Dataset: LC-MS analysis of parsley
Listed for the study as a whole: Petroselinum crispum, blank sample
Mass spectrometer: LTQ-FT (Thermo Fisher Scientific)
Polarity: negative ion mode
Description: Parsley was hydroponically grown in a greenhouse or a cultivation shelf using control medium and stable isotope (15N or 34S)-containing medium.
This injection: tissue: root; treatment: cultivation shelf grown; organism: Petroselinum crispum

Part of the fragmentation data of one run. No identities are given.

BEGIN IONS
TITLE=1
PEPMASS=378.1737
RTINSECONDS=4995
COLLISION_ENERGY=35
120.079 74
134.052 148
199.070 53
205.201 77
288.353 173
300.286 999
END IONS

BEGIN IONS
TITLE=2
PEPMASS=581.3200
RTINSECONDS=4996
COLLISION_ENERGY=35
253.181 105
271.031 58
331.180 67
343.030 66
388.970 61
417.124 79
485.018 42
504.421 999
506.202 44
520.394 74
535.249 84
537.436 101
543.789 50
554.660 78
563.087 53
END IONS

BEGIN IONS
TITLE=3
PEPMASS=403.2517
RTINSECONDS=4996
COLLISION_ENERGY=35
276.190 51
339.390 927
343.237 72
346.106 42
357.213 999
359.277 944
383.168 46
385.149 136
387.249 87
END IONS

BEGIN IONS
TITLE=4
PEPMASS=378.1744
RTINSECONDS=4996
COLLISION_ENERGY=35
120.019 161
133.940 92
204.930 73
288.332 282
300.323 999
334.329 59
END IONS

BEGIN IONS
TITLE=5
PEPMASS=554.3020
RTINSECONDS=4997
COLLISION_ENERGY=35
481.524 45
504.452 999
510.231 63
536.027 85
END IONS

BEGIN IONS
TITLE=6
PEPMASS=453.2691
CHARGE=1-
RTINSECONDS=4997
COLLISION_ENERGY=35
407.358 999
435.087 71
END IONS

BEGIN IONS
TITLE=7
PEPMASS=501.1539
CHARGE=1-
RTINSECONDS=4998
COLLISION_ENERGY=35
381.116 999
END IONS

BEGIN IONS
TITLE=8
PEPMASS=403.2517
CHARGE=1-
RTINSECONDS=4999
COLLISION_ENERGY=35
276.198 40
339.364 747
357.179 999
359.304 478
385.364 195
387.358 72
END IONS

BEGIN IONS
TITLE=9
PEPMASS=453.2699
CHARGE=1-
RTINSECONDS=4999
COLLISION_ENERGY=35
407.337 999
434.991 75
END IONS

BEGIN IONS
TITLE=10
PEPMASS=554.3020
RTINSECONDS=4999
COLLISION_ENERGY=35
458.326 49
464.139 54
497.362 41
504.330 999
END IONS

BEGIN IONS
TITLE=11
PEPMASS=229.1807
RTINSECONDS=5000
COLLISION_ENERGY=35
126.995 103
167.149 136
169.140 145
174.045 289
181.049 138
183.214 999
185.099 431
186.066 163
197.051 43
199.154 98
209.069 502
211.140 975
211.935 207
213.053 161
END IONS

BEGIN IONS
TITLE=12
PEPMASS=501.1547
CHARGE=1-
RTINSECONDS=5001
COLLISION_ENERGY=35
381.137 999
END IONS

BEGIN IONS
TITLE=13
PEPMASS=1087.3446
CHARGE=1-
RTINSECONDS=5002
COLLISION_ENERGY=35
312.906 79
439.120 298
445.218 519
475.209 281
505.219 190
517.429 130
521.240 139
565.358 648
578.369 224
593.373 207
611.130 97
619.140 999
619.758 719
637.027 509
637.735 269
704.571 323
757.238 187
774.863 579
775.550 199
795.379 87
829.315 182
834.282 240
861.693 288
922.431 95
927.412 144
949.195 509
967.295 186
1023.660 88
END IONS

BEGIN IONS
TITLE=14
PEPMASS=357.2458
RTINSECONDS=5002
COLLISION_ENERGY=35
229.196 58
271.214 82
285.280 41
323.287 209
339.358 999
341.268 136
END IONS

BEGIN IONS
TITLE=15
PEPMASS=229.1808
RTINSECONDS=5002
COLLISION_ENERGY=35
93.092 80
138.013 112
145.100 164
157.058 242
173.989 625
175.052 47
183.221 712
185.068 966
197.047 65
200.981 120
209.078 681
210.982 999
211.982 322
214.141 125
END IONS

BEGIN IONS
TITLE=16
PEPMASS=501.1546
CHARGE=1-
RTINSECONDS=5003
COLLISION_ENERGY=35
381.165 952
382.080 999
END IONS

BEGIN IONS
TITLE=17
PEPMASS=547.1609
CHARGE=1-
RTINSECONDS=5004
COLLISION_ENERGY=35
175.067 590
175.911 105
179.079 119
296.755 207
309.967 66
311.220 410
335.147 153
358.215 65
359.336 87
373.297 208
402.393 353
414.243 435
420.391 172
459.410 231
483.877 164
488.467 160
497.167 120
501.212 664
501.816 434
503.467 351
508.139 306
511.457 541
516.219 59
518.281 92
526.305 183
528.227 971
529.180 999
END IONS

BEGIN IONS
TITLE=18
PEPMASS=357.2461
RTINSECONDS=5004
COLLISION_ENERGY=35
257.231 76
271.314 48
285.227 47
313.332 57
323.311 164
339.229 999
341.325 77
END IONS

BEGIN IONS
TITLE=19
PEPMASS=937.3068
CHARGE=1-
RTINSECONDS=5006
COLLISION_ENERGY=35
798.790 120
799.395 999
END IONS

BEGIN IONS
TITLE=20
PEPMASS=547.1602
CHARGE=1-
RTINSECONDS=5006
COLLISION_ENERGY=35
206.152 182
222.806 390
230.204 424
246.782 185
291.039 198
346.733 276
357.409 331
391.427 515
406.966 285
416.992 950
419.299 198
424.470 596
429.416 595
430.449 183
434.269 273
462.831 338
467.336 609
479.259 359
493.350 530
501.447 999
503.591 230
511.235 329
515.582 243
517.284 399
519.058 247
528.490 320
529.434 518
543.024 359
END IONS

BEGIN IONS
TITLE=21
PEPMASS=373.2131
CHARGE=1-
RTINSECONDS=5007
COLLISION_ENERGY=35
178.985 55
195.186 41
288.256 57
327.251 999
329.306 67
355.290 463
END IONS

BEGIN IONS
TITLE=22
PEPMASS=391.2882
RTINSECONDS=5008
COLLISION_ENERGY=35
327.315 294
331.373 52
337.319 73
345.243 999
346.825 72
355.102 65
371.430 46
373.230 540
END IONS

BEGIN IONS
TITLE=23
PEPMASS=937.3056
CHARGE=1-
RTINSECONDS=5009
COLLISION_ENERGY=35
487.363 59
606.939 48
799.283 999
867.741 48
END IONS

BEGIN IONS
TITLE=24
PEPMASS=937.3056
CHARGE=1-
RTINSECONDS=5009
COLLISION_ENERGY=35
487.355 72
774.231 45
799.415 352
800.375 999
868.880 64
END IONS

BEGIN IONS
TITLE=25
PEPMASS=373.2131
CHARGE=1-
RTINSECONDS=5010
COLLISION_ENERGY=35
301.220 43
327.284 999
345.256 52
354.799 44
355.401 287
357.108 46
END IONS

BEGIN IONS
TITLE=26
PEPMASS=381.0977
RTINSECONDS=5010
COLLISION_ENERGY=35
119.035 45
217.014 999
231.085 57
261.012 241
337.274 341
END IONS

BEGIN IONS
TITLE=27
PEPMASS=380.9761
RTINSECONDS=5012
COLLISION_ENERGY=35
217.105 999
230.984 73
261.061 192
337.098 400
363.293 49
END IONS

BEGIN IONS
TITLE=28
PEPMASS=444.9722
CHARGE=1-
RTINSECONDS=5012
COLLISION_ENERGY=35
381.107 999
END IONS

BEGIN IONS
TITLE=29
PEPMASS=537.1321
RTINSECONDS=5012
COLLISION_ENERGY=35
421.657 73
436.790 44
491.416 131
492.515 406
493.366 219
494.345 46
501.079 999
518.272 46
519.223 49
END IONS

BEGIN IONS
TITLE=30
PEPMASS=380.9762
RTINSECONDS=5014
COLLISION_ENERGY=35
118.862 52
216.997 999
261.042 217
337.142 346
363.254 41
END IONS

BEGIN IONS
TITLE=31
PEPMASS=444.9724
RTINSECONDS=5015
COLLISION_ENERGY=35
381.015 999
END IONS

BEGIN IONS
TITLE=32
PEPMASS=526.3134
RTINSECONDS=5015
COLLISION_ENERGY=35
442.135 50
466.482 999
480.235 62
508.424 52
509.201 109
END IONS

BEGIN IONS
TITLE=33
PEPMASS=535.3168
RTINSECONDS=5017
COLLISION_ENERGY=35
279.192 47
491.430 999
498.380 58
517.278 72
END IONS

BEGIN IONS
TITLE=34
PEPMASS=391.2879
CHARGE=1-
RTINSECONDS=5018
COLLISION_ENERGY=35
283.227 90
299.187 76
327.340 220
345.198 999
347.183 147
373.291 294
374.370 57
END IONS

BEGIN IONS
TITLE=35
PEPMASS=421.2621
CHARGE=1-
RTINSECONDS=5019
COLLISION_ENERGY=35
305.713 63
325.364 407
339.291 419
341.353 68
343.332 84
353.338 50
357.270 999
357.870 41
365.111 46
375.011 377
377.302 213
383.257 55
385.402 66
389.390 135
402.817 110
END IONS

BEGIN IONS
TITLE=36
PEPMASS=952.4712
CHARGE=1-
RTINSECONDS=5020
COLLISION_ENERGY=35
272.192 88
288.184 53
306.253 358
403.395 86
601.558 131
621.424 52
661.437 58
662.433 173
694.158 67
710.313 370
718.044 108
730.715 55
786.349 653
787.257 93
788.715 53
813.527 345
814.427 999
823.154 123
831.127 112
831.861 797
832.474 434
887.644 98
906.510 93
908.569 344
916.145 137
918.554 59
924.252 86
934.433 109
END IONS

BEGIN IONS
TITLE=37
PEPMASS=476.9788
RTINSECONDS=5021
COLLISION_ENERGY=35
272.290 46
279.246 200
280.319 46
393.067 999
413.196 561
461.556 97
462.254 55
END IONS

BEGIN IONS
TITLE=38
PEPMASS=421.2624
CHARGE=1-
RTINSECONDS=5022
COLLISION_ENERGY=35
285.012 44
339.342 346
341.074 112
343.290 66
357.363 999
362.116 81
374.987 179
377.211 81
389.302 49
403.404 187
END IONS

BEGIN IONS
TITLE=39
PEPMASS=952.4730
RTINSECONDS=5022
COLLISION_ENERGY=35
289.160 60
305.937 256
342.692 53
464.194 96
601.672 84
605.114 62
653.309 69
679.214 55
679.959 64
692.645 80
710.370 549
720.733 83
731.985 71
770.815 144
786.177 692
800.183 195
813.269 303
814.303 999
831.190 90
832.131 861
845.891 146
867.158 66
883.884 64
890.500 64
908.364 650
916.205 152
929.277 140
934.297 114
END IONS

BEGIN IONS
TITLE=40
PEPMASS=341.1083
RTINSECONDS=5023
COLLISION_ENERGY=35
113.043 60
131.065 71
143.012 70
160.924 129
178.984 443
185.147 43
189.202 152
207.195 41
213.895 42
279.323 50
295.024 111
297.241 174
313.204 48
322.374 148
323.385 999
324.309 75
325.406 269
END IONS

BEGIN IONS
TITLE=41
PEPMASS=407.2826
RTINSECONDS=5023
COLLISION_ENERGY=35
343.402 75
361.194 41
389.334 999
END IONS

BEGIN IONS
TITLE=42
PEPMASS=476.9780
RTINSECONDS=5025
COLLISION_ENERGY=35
279.284 176
393.131 999
413.105 557
433.054 55
459.014 62
461.249 65
END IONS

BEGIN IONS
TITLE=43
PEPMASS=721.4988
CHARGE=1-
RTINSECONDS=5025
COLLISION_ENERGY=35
255.312 999
366.986 64
391.363 150
419.421 56
483.443 224
517.233 59
589.232 78
633.526 42
667.759 61
675.141 178
676.857 98
677.901 104
700.140 76
END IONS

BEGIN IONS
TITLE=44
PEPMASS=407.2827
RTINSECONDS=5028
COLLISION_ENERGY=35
329.362 52
343.313 92
361.122 41
389.367 999
END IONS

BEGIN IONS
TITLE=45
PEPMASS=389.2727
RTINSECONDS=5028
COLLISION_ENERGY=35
343.287 59
371.283 999
END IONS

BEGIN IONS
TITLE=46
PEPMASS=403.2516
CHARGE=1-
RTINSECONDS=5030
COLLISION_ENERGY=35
191.090 44
273.010 49
291.783 41
299.336 45
323.256 311
339.345 999
341.271 113
356.657 139
357.306 876
359.149 278
366.959 65
387.375 217
END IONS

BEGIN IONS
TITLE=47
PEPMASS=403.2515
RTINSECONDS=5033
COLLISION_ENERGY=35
323.327 177
335.247 53
339.321 633
340.341 105
357.200 999
359.282 159
371.144 52
385.251 350
386.366 69
387.474 75
END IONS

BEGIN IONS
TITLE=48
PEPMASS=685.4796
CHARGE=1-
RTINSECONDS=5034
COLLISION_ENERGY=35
255.281 425
279.309 999
351.238 45
357.207 64
359.394 77
423.278 214
445.666 54
485.129 56
539.352 45
600.439 77
639.015 146
641.610 76
667.260 70
END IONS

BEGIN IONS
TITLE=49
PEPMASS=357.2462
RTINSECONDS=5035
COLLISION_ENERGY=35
243.228 42
299.286 56
313.328 46
323.392 173
339.359 999
341.239 62
END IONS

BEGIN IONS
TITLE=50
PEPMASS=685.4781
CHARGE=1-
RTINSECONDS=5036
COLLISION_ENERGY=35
255.315 418
279.337 999
423.513 135
459.316 88
667.245 69
END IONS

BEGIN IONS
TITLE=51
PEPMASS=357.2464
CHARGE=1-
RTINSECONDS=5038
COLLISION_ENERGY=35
271.240 50
285.232 67
323.348 178
339.334 999
341.406 116
END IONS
